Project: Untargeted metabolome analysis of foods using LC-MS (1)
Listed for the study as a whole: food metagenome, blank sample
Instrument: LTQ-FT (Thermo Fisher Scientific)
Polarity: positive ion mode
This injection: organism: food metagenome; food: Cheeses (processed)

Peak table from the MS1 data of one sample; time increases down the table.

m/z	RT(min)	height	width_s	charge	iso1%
731.796	27.36	4.6e4	17	-	-
412.168	27.36	3.5e4	21	-	-
694.269	27.36	2.8e4	21	-	-
283.632	27.36	2.4e4	42	-	-
1089.445	27.36	2.1e4	56	-	-
666.369	27.36	2.0e4	25	-	-
384.728	27.36	2.0e4	72	-	-
402.220	27.36	1.8e4	38	-	-
437.259	27.42	1.9e5	29	1	18
375.897	27.42	1.1e5	21	3	53
651.298	27.42	7.9e4	25	-	-
541.759	27.42	6.6e4	21	-	-
563.341	27.42	5.2e4	21	2	102
695.254	27.42	5.1e4	25	-	-
562.253	27.42	3.8e4	16	2	70
282.174	27.42	3.6e4	16	-	-
865.465	27.42	3.5e4	38	-	-
750.202	27.42	3.4e4	29	-	-
361.509	27.42	2.8e4	21	3	71
579.250	27.42	2.4e4	25	-	-
518.837	27.42	1.8e4	29	-	-
1089.463	27.42	1.7e4	30	-	-
588.298	27.49	2.7e5	25	1	32
446.259	27.49	1.4e5	25	1	16
570.731	27.49	4.3e4	99	-	-
634.338	27.49	4.0e4	16	-	-
964.824	27.49	3.3e4	34	-	-
647.335	27.56	8.7e5	85	1	31
357.212	27.56	7.8e5	21	2	34
713.418	27.56	5.6e5	21	1	38
376.153	27.56	1.3e5	38	1	19
247.111	27.56	6.2e4	43	-	-
480.706	27.56	3.7e4	87	-	-
1019.449	27.63	1.3e5	22	1	55
725.272	27.63	4.8e4	17	-	-
560.648	27.63	4.7e4	78	3	107
510.262	27.63	3.4e4	17	-	-
743.318	27.71	2.7e5	22	1	35
445.229	27.71	7.4e4	26	-	-
372.163	27.78	4.2e5	22	2	35
360.942	27.78	2.6e5	21	2	43
361.193	27.78	2.1e5	21	-	-
480.920	27.78	1.2e5	21	3	77
671.324	27.78	5.8e4	21	1	26
473.208	27.78	5.4e4	25	-	-
420.738	27.78	4.8e4	58	-	-
633.269	27.78	4.1e4	29	-	-
720.875	27.78	3.9e4	21	-	-
730.328	27.78	3.4e4	25	-	-
420.988	27.78	3.1e4	71	-	-
437.215	27.78	2.9e4	22	-	-
324.672	27.78	2.6e4	67	-	-
433.203	27.78	1.7e4	42	-	-
332.704	27.85	5.7e5	21	2	38
664.401	27.85	1.8e5	21	-	-
235.814	27.85	1.8e5	21	3	28
486.255	27.85	1.5e5	17	3	80
364.943	27.85	1.4e5	17	-	-
246.145	27.85	1.4e5	30	-	-
366.200	27.85	1.3e5	104	2	40
605.313	27.85	1.0e5	21	-	-
504.229	27.85	5.6e4	30	-	-
508.287	27.85	5.2e4	21	-	-
387.271	27.85	4.8e4	25	-	-
614.737	27.85	3.3e4	29	-	-
321.192	27.92	2.2e5	95	2	35
227.102	27.92	1.1e5	29	-	-
796.301	27.92	1.0e5	21	1	29
472.240	27.92	6.3e4	21	-	-
601.282	27.92	4.7e4	32	-	-
619.255	27.99	1.8e5	20	1	36
937.433	27.99	6.4e4	16	-	-
453.198	27.99	4.1e4	23	-	-
392.181	27.99	3.2e4	29	-	-
586.308	27.99	3.1e4	29	-	-
668.360	28.06	1.6e5	20	1	31
372.946	28.06	3.8e4	19	-	-
373.198	28.06	3.7e4	20	-	-
690.343	28.06	2.9e4	16	-	-
475.256	28.06	2.4e4	38	-	-
309.166	28.12	6.7e5	19	2	26
617.325	28.12	4.1e5	19	1	32
883.523	28.12	3.9e5	19	1	45
464.247	28.12	1.2e5	27	1	31
487.238	28.12	9.1e4	27	-	-
440.165	28.12	7.1e4	23	-	-
220.118	28.12	4.8e4	23	-	-
300.114	28.12	4.3e4	19	-	-
546.288	28.12	3.0e4	40	-	-
230.113	28.12	2.8e4	15	-	-
593.803	28.12	2.5e4	37	-	-
269.497	28.18	4.2e5	15	3	48
403.741	28.18	4.1e5	15	2	44
283.172	28.18	1.2e5	15	-	-
599.222	28.18	9.5e4	19	-	-
805.406	28.18	4.9e4	15	-	-
702.402	28.18	4.0e4	15	-	-
967.416	28.18	3.7e4	78	-	-
545.295	28.18	3.3e4	35	-	-
260.160	28.18	2.3e4	19	-	-
615.279	28.24	2.9e5	87	-	-
474.707	28.24	2.7e5	15	2	37
948.403	28.24	1.9e5	15	-	-
806.478	28.24	1.4e5	15	-	-
480.246	28.24	7.0e4	23	-	-
840.457	28.24	2.0e4	44	-	-
720.389	28.30	1.1e5	19	1	48
634.337	28.30	1.1e5	25	-	-
425.742	28.30	7.2e4	15	-	-
505.228	28.30	6.9e4	28	-	-
374.852	28.30	5.1e4	16	-	-
593.808	28.30	4.2e4	107	-	-
677.296	28.30	4.0e4	15	-	-
299.099	28.30	1.9e4	23	-	-
284.164	28.37	9.2e4	20	-	-
542.045	28.37	2.8e4	48	-	-
387.221	28.37	2.2e4	48	-	-
345.213	28.37	2.1e4	115	-	-
474.255	28.44	1.0e6	20	1	21
408.176	28.44	3.8e5	25	1	19
779.365	28.44	6.9e4	17	-	-
412.698	28.44	2.8e4	117	-	-
544.755	28.51	5.1e5	13	-	-
557.260	28.51	3.3e5	21	-	-
539.269	28.51	2.4e5	30	1	30
579.815	28.51	1.4e5	17	-	-
288.642	28.51	1.3e5	17	-	-
772.749	28.51	9.4e4	17	-	-
243.133	28.51	8.1e4	29	-	-
517.715	28.51	7.5e4	58	-	-
750.198	28.51	7.3e4	57	-	-
653.312	28.51	3.8e4	17	-	-
516.336	28.51	3.1e4	49	-	-
399.633	28.58	5.7e5	18	-	-
460.731	28.58	3.8e5	13	-	-
399.833	28.58	2.1e5	18	-	-
549.645	28.58	1.5e5	18	3	73
582.667	28.58	1.4e5	18	3	92
258.168	28.58	1.1e5	95	2	29
719.066	28.58	1.0e5	18	-	-
614.740	28.58	9.5e4	22	-	-
677.017	28.58	9.4e4	18	-	-
964.824	28.58	8.7e4	30	-	-
959.676	28.58	8.2e4	22	-	-
560.310	28.58	8.0e4	39	-	-
431.643	28.58	7.3e4	18	-	-
561.192	28.58	7.2e4	30	-	-
751.090	28.58	6.2e4	18	-	-
481.133	28.58	5.3e4	38	-	-
613.687	28.58	5.0e4	21	-	-
479.850	28.58	4.7e4	34	-	-
518.462	28.58	4.6e4	30	-	-
457.752	28.58	3.1e4	47	-	-
966.115	28.58	3.0e4	43	-	-
281.149	28.66	7.2e5	26	1	11
539.050	28.66	2.0e5	18	2	95
718.732	28.66	1.9e5	22	-	-
405.706	28.66	1.5e5	18	-	-
559.276	28.66	8.6e4	30	-	-
541.286	28.66	8.0e4	26	-	-
546.227	28.66	4.0e4	58	-	-
457.746	28.66	2.7e4	70	-	-
384.730	28.66	2.6e4	38	-	-
375.187	28.73	5.1e5	146	1	24
404.700	28.73	2.5e5	13	-	-
515.329	28.73	1.0e5	99	-	-
1089.456	28.73	4.2e4	41	-	-
402.212	28.73	3.9e4	59	-	-
602.313	28.73	3.8e4	59	-	-
324.207	28.73	3.1e4	67	-	-
589.320	28.80	2.2e5	13	-	-
366.111	28.80	1.9e5	26	-	-
471.234	28.80	9.1e4	17	-	-
594.244	28.80	3.5e4	33	-	-
491.220	28.87	3.3e4	34	-	-
233.149	28.94	1.5e5	29	-	-
386.719	28.94	6.9e4	38	-	-
203.139	28.94	5.6e4	25	-	-
376.533	29.01	5.2e5	16	3	68
352.682	29.01	2.8e5	16	-	-
282.652	29.01	2.7e5	25	-	-
704.354	29.01	1.4e5	16	-	-
564.797	29.01	1.3e5	16	-	-
338.512	29.01	9.4e4	12	-	-
353.674	29.01	8.1e4	16	-	-
486.193	29.01	3.0e4	20	-	-
616.277	29.08	3.4e5	20	2	62
971.501	29.08	2.0e5	16	1	47
412.184	29.08	1.2e5	25	-	-
1127.611	29.08	5.8e4	28	-	-
1089.437	29.08	4.0e4	70	-	-
542.269	29.08	2.8e4	20	-	-
560.755	29.08	2.5e4	37	-	-
300.661	29.15	1.3e6	16	-	-
458.758	29.15	4.8e5	16	-	-
545.227	29.15	1.9e5	45	2	53
542.042	29.15	3.6e4	41	2	106
559.448	29.15	3.6e4	47	-	-
615.787	29.15	2.9e4	66	-	-
392.665	29.21	4.1e5	45	2	36
330.202	29.21	2.4e5	24	-	-
352.208	29.28	1.2e6	16	2	30
703.408	29.28	6.0e5	16	-	-
444.245	29.28	5.4e5	20	1	23
530.293	29.28	2.4e5	16	-	-
753.389	29.28	1.9e5	63	-	-
406.989	29.28	1.8e5	59	-	-
332.218	29.28	1.6e5	20	-	-
360.687	29.28	1.4e5	16	-	-
451.727	29.28	4.7e4	25	-	-
603.298	29.35	5.8e5	36	1	28
543.277	29.35	5.0e5	54	1	27
784.320	29.35	4.9e5	62	1	32
326.207	29.35	1.4e5	58	-	-
559.309	29.41	5.5e5	21	-	-
545.293	29.41	4.5e5	16	-	-
745.410	29.41	3.5e5	21	-	-
734.736	29.48	3.8e5	16	-	-
551.053	29.48	2.9e5	16	-	-
843.092	29.48	2.4e5	47	-	-
406.738	29.48	2.3e5	55	2	46
735.069	29.48	2.2e5	12	-	-
561.195	29.48	1.5e5	43	-	-
626.852	29.48	9.7e4	17	-	-
813.479	29.48	8.3e4	42	-	-
376.824	29.55	1.1e6	17	-	-
549.646	29.55	5.0e5	17	3	77
680.385	29.55	3.4e5	35	3	94
562.950	29.55	2.9e5	26	-	-
750.200	29.55	2.5e5	22	-	-
510.540	29.55	2.4e5	39	2	91
614.737	29.55	2.3e5	30	-	-
582.668	29.55	2.1e5	17	3	110
541.982	29.55	2.1e5	63	3	70
519.215	29.55	2.0e5	30	-	-
962.244	29.55	2.0e5	38	-	-
677.014	29.55	2.0e5	21	-	-
516.971	29.55	1.9e5	35	-	-
437.252	29.55	1.9e5	22	-	-
747.083	29.55	1.8e5	34	-	-
562.071	29.55	1.8e5	30	-	-
517.716	29.55	1.7e5	26	-	-
1124.115	29.55	1.7e5	34	-	-
563.831	29.55	1.5e5	26	-	-
734.392	29.63	5.0e5	34	1	50
510.790	29.63	2.4e5	34	-	-
1020.574	29.63	2.0e5	31	-	-
612.643	29.63	2.0e5	34	-	-
1120.591	29.63	1.7e5	39	-	-
560.319	29.63	1.4e5	43	-	-
389.202	29.63	1.4e5	46	-	-
428.250	29.70	4.6e5	22	-	-
812.468	29.70	2.4e5	34	2	74
231.170	29.70	1.7e5	22	-	-
962.235	29.70	1.3e5	67	-	-
785.319	29.70	1.1e5	22	-	-
1125.873	29.70	1.0e5	34	-	-
1021.086	29.70	9.2e4	22	-	-
579.996	29.77	6.4e5	18	3	94
869.491	29.77	6.1e5	18	2	88
775.381	29.77	5.5e5	26	-	-
435.249	29.77	5.1e5	18	-	-
435.500	29.77	4.1e5	18	-	-
243.134	29.77	2.5e5	31	-	-
258.168	29.77	2.3e5	26	-	-
707.397	29.77	1.9e5	22	3	127
521.281	29.85	1.3e6	22	1	26
664.832	29.85	1.2e6	13	1	24
535.293	29.85	8.9e5	13	2	67
332.687	29.85	8.8e5	13	2	34
443.557	29.85	8.8e5	13	3	76
665.325	29.85	6.7e5	13	2	44
1069.602	29.85	5.0e5	22	-	-
531.049	29.85	3.3e5	22	-	-
530.798	29.85	2.5e5	22	2	51
713.411	29.85	2.5e5	18	-	-
1069.117	29.85	2.0e5	22	-	-
809.342	29.85	1.7e5	22	-	-
284.161	29.85	7.1e4	22	-	-
400.197	29.92	1.2e6	26	1	23
402.234	29.92	1.1e6	22	1	22
656.324	29.92	6.3e5	55	1	34
754.288	29.92	4.8e5	26	-	-
449.214	29.92	2.1e5	13	-	-
373.186	29.92	1.8e5	13	-	-
482.101	29.92	3.6e4	29	-	-
603.297	30.00	1.8e5	21	1	35
927.918	30.00	3.7e4	17	-	-
561.287	30.07	2.7e5	17	-	-
395.539	30.07	1.4e5	54	-	-
355.198	30.07	5.2e4	21	-	-
805.949	30.07	5.1e4	33	-	-
648.301	30.13	1.2e6	17	1	32
367.663	30.13	6.7e5	12	-	-
892.405	30.20	4.5e5	12	-	-
592.806	30.20	3.6e5	59	2	56
491.263	30.20	3.3e5	16	2	45
319.168	30.20	1.8e5	16	-	-
423.222	30.20	1.1e5	16	-	-
324.500	30.20	9.1e4	29	-	-
791.378	30.20	6.3e4	16	-	-
561.636	30.20	3.6e4	58	-	-
395.874	30.27	9.1e4	29	-	-
428.217	30.27	5.4e4	37	-	-
802.444	30.34	6.1e5	20	1	41
401.726	30.34	5.1e5	12	2	52
481.755	30.34	3.0e5	54	2	46
467.739	30.34	2.3e5	12	-	-
304.176	30.34	1.9e5	20	-	-
902.461	30.34	1.2e5	50	1	44
436.215	30.34	7.6e4	16	-	-
962.502	30.34	7.2e4	55	-	-
1088.470	30.34	6.3e4	33	-	-
265.668	30.34	3.5e4	20	-	-
369.199	30.40	1.2e6	20	-	-
491.595	30.40	8.0e5	20	3	83
659.334	30.40	7.6e5	16	-	-
736.888	30.40	4.3e5	16	2	83
664.314	30.40	3.4e5	16	-	-
456.317	30.40	3.1e5	16	-	-
369.700	30.40	2.4e5	12	-	-
744.337	30.40	1.7e5	16	1	44
268.657	30.40	1.5e5	41	2	32
576.298	30.40	1.0e5	16	-	-
348.160	30.40	6.8e4	29	-	-
502.533	30.47	7.0e5	21	-	-
502.282	30.47	6.1e5	21	2	64
669.373	30.47	3.4e5	17	3	115
353.163	30.47	3.2e5	16	2	37
705.318	30.47	2.2e5	16	-	-
674.351	30.47	6.3e4	21	-	-
540.939	30.47	5.7e4	25	-	-
536.307	30.47	5.2e4	29	-	-
542.553	30.47	2.6e4	20	-	-
451.732	30.54	3.2e5	50	2	42
497.271	30.54	2.3e5	54	1	28
503.034	30.54	1.7e5	21	-	-
561.289	30.54	1.5e5	17	-	-
402.026	30.54	1.4e5	17	-	-
337.680	30.54	6.5e4	41	-	-
253.118	30.54	3.3e4	21	-	-
531.276	30.61	2.8e5	17	-	-
324.511	30.61	5.5e4	21	-	-
542.290	30.61	5.0e4	21	-	-
391.284	30.61	2.1e4	17	-	-
299.516	30.68	1.0e6	17	-	-
448.771	30.68	9.9e5	17	2	46
896.532	30.68	3.9e5	12	-	-
313.191	30.68	3.4e5	12	-	-
376.221	30.68	2.3e5	21	-	-
670.278	30.68	7.4e4	25	-	-
476.250	30.68	5.1e4	25	-	-
480.706	30.75	6.2e5	17	-	-
380.490	30.75	3.1e5	25	-	-
588.299	30.75	2.8e5	21	-	-
509.255	30.75	1.4e5	33	2	51
330.189	30.75	1.3e5	21	-	-
389.202	30.82	8.2e5	17	-	-
802.408	30.82	7.3e5	13	2	87
402.460	30.82	6.3e5	17	-	-
433.205	30.82	3.2e5	17	-	-
537.965	30.82	1.1e5	46	-	-
580.310	30.82	8.5e4	29	-	-
432.243	30.82	7.6e4	17	-	-
447.248	30.82	4.9e4	29	-	-
226.137	30.89	4.1e5	17	-	-
537.632	30.89	3.0e5	46	-	-
290.658	30.89	1.2e5	38	-	-
805.440	30.89	1.1e5	41	2	84
421.703	30.89	6.7e4	17	-	-
412.698	30.96	3.2e5	29	2	47
357.212	30.96	1.0e5	16	-	-
459.245	30.96	9.8e4	41	-	-
696.326	30.96	9.6e4	21	2	59
1120.619	30.96	7.8e4	49	-	-
673.222	30.96	5.9e4	37	-	-
722.385	31.03	1.3e6	16	3	116
542.543	31.03	1.2e6	16	-	-
379.711	31.03	1.1e6	36	2	38
644.372	31.03	7.5e5	41	1	35
542.795	31.03	5.8e5	16	-	-
312.191	31.03	4.0e5	37	2	26
434.034	31.03	3.9e5	16	-	-
433.834	31.03	3.6e5	16	-	-
672.817	31.03	3.1e5	41	1	26
1083.578	31.03	3.1e5	20	-	-
434.235	31.03	2.5e5	12	-	-
576.288	31.03	2.4e5	25	-	-
613.014	31.03	2.1e5	25	3	77
493.269	31.03	2.1e5	33	2	50
460.010	31.03	1.6e5	21	-	-
379.527	31.03	1.4e5	49	3	58
568.787	31.03	1.4e5	49	2	80
459.761	31.03	1.2e5	16	-	-
448.881	31.03	1.1e5	41	3	78
336.197	31.03	6.9e4	49	-	-
419.467	31.10	3.5e5	16	-	-
477.519	31.10	1.7e5	40	-	-
545.227	31.16	1.2e6	16	2	54
758.414	31.16	7.9e5	36	-	-
